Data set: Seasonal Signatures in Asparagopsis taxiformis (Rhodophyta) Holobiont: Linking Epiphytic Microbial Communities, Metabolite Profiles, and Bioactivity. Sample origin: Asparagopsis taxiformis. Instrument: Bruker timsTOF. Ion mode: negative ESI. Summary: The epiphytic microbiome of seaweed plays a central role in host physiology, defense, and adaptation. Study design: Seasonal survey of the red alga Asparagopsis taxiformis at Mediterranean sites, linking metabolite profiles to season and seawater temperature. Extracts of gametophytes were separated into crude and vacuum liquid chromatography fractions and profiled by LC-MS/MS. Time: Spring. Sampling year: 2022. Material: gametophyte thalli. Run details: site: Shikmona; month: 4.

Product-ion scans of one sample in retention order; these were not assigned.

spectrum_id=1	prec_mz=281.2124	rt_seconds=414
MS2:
111.0794  40
193.1152  24
281.2127  100

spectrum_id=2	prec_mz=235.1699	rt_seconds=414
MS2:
235.1666  100

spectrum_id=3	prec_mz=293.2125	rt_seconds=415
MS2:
113.0976  28
179.1084  32
195.1406  21
221.1551  31
236.1066  23
293.2142  100

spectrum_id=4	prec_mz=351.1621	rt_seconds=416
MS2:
311.1690  100

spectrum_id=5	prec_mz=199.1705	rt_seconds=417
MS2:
199.1291  7
199.1700  100

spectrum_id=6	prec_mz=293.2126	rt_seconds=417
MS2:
167.1073  34
185.1201  32
220.1465  32
221.1551  36
236.1052  76
293.2154  100

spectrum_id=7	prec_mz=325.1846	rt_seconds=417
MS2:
116.0726  27
247.2049  12
281.2108  13
282.2788  21
325.1867  100

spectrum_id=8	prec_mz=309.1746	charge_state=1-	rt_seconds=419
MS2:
122.9748  2
177.6308  3
183.0123  6
309.1747  100

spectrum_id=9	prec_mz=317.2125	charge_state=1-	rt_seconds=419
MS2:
317.2124  100

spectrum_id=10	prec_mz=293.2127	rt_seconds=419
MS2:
185.1158  100
220.1428  58
221.1543  50
293.2158  91

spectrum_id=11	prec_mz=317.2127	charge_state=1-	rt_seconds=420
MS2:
113.0970  6
139.1141  5
317.2128  100

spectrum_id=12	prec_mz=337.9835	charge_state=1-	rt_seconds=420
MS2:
293.2138  100
